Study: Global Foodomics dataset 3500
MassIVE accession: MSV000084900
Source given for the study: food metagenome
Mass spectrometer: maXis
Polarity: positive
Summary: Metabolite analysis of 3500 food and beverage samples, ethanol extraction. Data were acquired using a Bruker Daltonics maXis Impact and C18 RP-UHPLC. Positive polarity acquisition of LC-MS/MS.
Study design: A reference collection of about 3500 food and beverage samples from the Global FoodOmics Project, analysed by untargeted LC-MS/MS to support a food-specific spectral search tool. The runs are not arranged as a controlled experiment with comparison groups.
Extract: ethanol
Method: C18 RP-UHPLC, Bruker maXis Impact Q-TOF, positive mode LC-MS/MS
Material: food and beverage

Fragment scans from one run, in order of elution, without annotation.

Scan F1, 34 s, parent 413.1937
strong (>30%): 163.0383
medium (5-30%): 150.0888 164.0412 167.1180 198.1112 222.0448 234.1077 240.0569 329.1526 330.1484

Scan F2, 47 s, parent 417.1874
strong (>30%): 148.1123
medium (5-30%): 149.1154 163.0396 175.1237 176.1073 299.1364 315.1348 345.1434 363.1540 381.1684

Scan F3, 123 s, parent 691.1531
strong (>30%): 349.0878 365.0551 383.0658
medium (5-30%): 350.0941 366.0619 691.1492
weak (<5%): 219.0200 257.0349 384.0647

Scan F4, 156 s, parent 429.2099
strong (>30%): 177.0539 429.2094
medium (5-30%): 145.0266 178.0588 248.1316 286.0575
weak (<5%): 197.1303 249.1321 277.1556 343.1656

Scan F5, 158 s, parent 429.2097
strong (>30%): 177.0549 429.2096
medium (5-30%): 145.0285 178.0560 343.1638
weak (<5%): 167.1187 248.1251 277.1503

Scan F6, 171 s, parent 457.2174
strong (>30%): 175.0392 207.0651
medium (5-30%): 147.0419 176.0445 208.0707 373.1781 374.1770 421.2012
weak (<5%): 177.0377 198.1059

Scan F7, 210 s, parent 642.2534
strong (>30%): 138.0548 642.2554
medium (5-30%): 139.0579 282.0934 341.1419 602.0219
weak (<5%): 266.0977 279.0926 311.1280 329.1371

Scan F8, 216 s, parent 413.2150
strong (>30%): 411.1985 413.2156
medium (5-30%): 177.0559 203.0500
weak (<5%): 95.0499 137.0964 233.1546

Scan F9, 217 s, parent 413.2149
strong (>30%): 413.2152
medium (5-30%): 137.0627 177.0578 203.0557 233.1535 411.1656 411.2014
weak (<5%): 219.0094

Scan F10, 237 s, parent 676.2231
strong (>30%): 256.1181 271.0617 406.1712 676.2270
medium (5-30%): 130.0871 238.1068 257.1172 272.0646 274.1302 388.1616

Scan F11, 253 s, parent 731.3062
strong (>30%): 344.0876 731.3056
medium (5-30%): 379.0315 381.0710 451.2679 525.1155 560.2559 560.7441 569.2499 687.1620

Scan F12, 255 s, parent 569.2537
strong (>30%): 569.2530
medium (5-30%): 127.0396 145.0483 279.0392 488.2279 488.7343
weak (<5%): 177.0080 271.2034 326.1718 407.2037

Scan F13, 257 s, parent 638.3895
strong (>30%): 124.1121 638.3901
medium (5-30%): 125.1147 458.3272 459.3289 460.3411 476.3399
weak (<5%): 142.1221 238.1460 440.3194

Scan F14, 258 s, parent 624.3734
strong (>30%): 622.0288
medium (5-30%): 540.0067
weak (<5%): 477.9897 558.0168

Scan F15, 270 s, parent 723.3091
strong (>30%): 145.0496 255.2117 344.0859 561.2225 561.7231 633.2804 633.7771 714.3083 723.3079
medium (5-30%): 714.8069

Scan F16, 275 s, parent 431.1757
strong (>30%): 237.0284 261.0280 279.0389
medium (5-30%): 158.9962 189.1654 201.0069 219.0161 255.0378 280.0443 321.0482

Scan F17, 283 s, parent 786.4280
strong (>30%): 468.2083 786.4263
medium (5-30%): 84.0818 144.1017 271.0609 306.1537 450.1983 466.1917 469.2105 784.4542

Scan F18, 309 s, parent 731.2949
strong (>30%): 177.0540 489.2523 560.2378
medium (5-30%): 305.1025 490.2536 523.1122 560.7385 601.1432 635.3063 731.2976

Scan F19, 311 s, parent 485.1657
strong (>30%): 177.0542
medium (5-30%): 85.0288 127.0381 145.0295 145.0483 178.0579
weak (<5%): 97.0303 117.0320 146.0317

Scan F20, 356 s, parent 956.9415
strong (>30%): 704.3535 704.8574 785.3802 785.8806 956.9404
medium (5-30%): 483.1038 487.2004 489.2118 705.3534 786.8859

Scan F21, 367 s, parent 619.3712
strong (>30%): 316.1888 328.1885 540.0050
medium (5-30%): 317.1915 326.1729 329.1923 455.9878 475.9922 477.9879 558.0155

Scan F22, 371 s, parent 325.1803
strong (>30%): 137.0594 226.1116 244.1209
medium (5-30%): 122.0368 138.0629 145.0328 177.0570 208.1005 227.1149 245.1254

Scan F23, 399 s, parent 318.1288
strong (>30%): 137.0598
medium (5-30%): 122.0345 136.9312 138.0619 154.9420 172.9532 190.9627 210.9682 228.9805 246.9875

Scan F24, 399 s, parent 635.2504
strong (>30%): 473.1988
medium (5-30%): 188.0935 337.2746 455.1867 455.6884 474.2022 635.2490
weak (<5%): 330.2029 475.2024 556.3077

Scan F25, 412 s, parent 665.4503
strong (>30%): 344.2196
medium (5-30%): 341.2108 342.2070 345.2227 622.0264
weak (<5%): 343.2195

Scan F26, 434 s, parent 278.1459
strong (>30%): 131.0010 149.0128 167.0235
medium (5-30%): 81.0703 116.9861 147.0327 156.0392 185.0334 191.0229 219.1741

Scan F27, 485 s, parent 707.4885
strong (>30%): 707.4905
medium (5-30%): 235.2083
weak (<5%): 133.0843 217.1960 291.2277

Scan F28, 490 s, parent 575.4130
strong (>30%): 575.4146
weak (<5%): 235.1971

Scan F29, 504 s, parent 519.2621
strong (>30%): 519.2619
medium (5-30%): 251.0438 307.1099 308.1186 363.1725 364.1772 419.2364
weak (<5%): 184.0742

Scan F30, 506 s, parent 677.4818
strong (>30%): 677.4802
weak (<5%): 279.0368

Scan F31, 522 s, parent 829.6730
strong (>30%): 217.1947 235.2063 253.2181 487.4155 505.4271 523.4366
medium (5-30%): 271.2273 469.4045 488.4191 506.4301

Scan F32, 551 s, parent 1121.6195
strong (>30%): 1121.6239
weak (<5%): 335.2574 336.2608 569.7986 614.4966 843.4038 844.4029

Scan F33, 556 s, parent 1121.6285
strong (>30%): 1121.6243
medium (5-30%): 843.4125

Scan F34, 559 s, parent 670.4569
strong (>30%): 670.4555
medium (5-30%): 667.4045 668.4059

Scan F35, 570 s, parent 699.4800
strong (>30%): 699.4787
medium (5-30%): 666.4954

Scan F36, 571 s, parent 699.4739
strong (>30%): 699.4764
weak (<5%): 601.5114

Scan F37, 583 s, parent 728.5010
strong (>30%): 728.4983
medium (5-30%): 262.2507 272.2629 280.2662 534.4898 552.4989 570.5132
weak (<5%): 447.2917 553.5074 599.4342

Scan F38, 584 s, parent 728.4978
strong (>30%): 728.4988
weak (<5%): 552.4998 621.4155

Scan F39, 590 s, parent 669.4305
strong (>30%): 669.4283
medium (5-30%): 575.5043 646.9288 667.4099
weak (<5%): 622.0325 646.4283

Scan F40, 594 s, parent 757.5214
strong (>30%): 184.0741 757.5180
medium (5-30%): 755.4597
weak (<5%): 447.2935 505.3365

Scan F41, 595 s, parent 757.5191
strong (>30%): 184.0734 757.5168
medium (5-30%): 755.4473
weak (<5%): 185.0732 679.4669

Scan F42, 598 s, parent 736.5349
strong (>30%): 736.5342
weak (<5%): 87.0437 108.0871 117.0915 184.0715 282.2789 300.2854 482.3152 554.5126 574.4778

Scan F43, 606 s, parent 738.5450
strong (>30%): 738.5489
medium (5-30%): 736.5288
weak (<5%): 597.4893 598.4817 735.4565 736.4536

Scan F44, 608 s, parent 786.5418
strong (>30%): 786.5373
medium (5-30%): 184.0739
weak (<5%): 99.0805 117.0902 185.0775 389.2491 447.2926 621.4173 737.5221

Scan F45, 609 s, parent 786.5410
strong (>30%): 786.5377
medium (5-30%): 184.0725
weak (<5%): 117.0899 186.1243 335.2582 447.2964 505.3283 563.3810 564.3829 621.4120

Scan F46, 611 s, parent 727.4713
strong (>30%): 727.4712
medium (5-30%): 622.0215
weak (<5%): 87.0431 623.0364 704.4677 724.5990

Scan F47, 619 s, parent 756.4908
strong (>30%): 756.4907
medium (5-30%): 184.0730 261.2228 313.2768 335.2580
weak (<5%): 109.1027 314.2769 336.2585 573.4939 733.9888

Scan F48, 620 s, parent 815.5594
strong (>30%): 815.5596
weak (<5%): 117.0907 184.0719 337.1058 389.2486 447.2942 505.3245 563.3818 621.4177 813.5012

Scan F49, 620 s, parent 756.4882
strong (>30%): 756.4906
medium (5-30%): 184.0728 313.2705 335.2545
weak (<5%): 87.0475 336.2598 573.4880 733.4942 733.9960

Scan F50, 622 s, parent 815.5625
strong (>30%): 815.5590
weak (<5%): 157.1039 505.3357 563.3768 737.5007 813.5131

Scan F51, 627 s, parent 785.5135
strong (>30%): 785.5114
medium (5-30%): 184.0719
weak (<5%): 87.0442 185.0663 200.1239 417.2476 762.5147

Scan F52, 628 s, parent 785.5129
strong (>30%): 785.5130
medium (5-30%): 184.0733
weak (<5%): 124.9999 417.2452 475.2845 591.3709 762.5042 763.0184

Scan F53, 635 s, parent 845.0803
strong (>30%): 845.0807
weak (<5%): 117.0912 157.1025 447.2980 505.3356 795.5460 842.6909 843.4512 843.5084 843.5724

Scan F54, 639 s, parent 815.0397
strong (>30%): 815.0330
medium (5-30%): 535.2908
weak (<5%): 157.1228 184.0751 200.1234 475.2585 536.2957 639.5021 791.5349 792.0273

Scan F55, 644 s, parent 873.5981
strong (>30%): 873.6011
weak (<5%): 117.0877 175.1305 389.2537 447.2879 505.3282 575.5024 680.4619 737.5427 872.0926

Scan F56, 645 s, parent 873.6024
strong (>30%): 873.6027
weak (<5%): 186.1239 505.3380 563.3702 575.5049 621.4174 677.4523 679.4525 796.5523

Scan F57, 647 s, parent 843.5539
strong (>30%): 843.5538
weak (<5%): 87.0454 417.2490 475.2921 533.3314 591.3682 649.4195 707.4475 821.0527 841.0751

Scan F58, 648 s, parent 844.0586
strong (>30%): 844.0567
weak (<5%): 87.0475 338.2842 417.2447 475.2887 707.4496 765.5026 775.5283 820.5543 821.0527

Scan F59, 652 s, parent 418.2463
strong (>30%): 151.0747
medium (5-30%): 150.0669 152.0798 177.0893 191.1046 192.1108 416.3643
weak (<5%): 67.0552 135.1170 189.0052

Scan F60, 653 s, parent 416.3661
strong (>30%): 151.0751
medium (5-30%): 150.0661 152.0788 177.0927 191.1064 413.4815 416.3624
weak (<5%): 149.0933
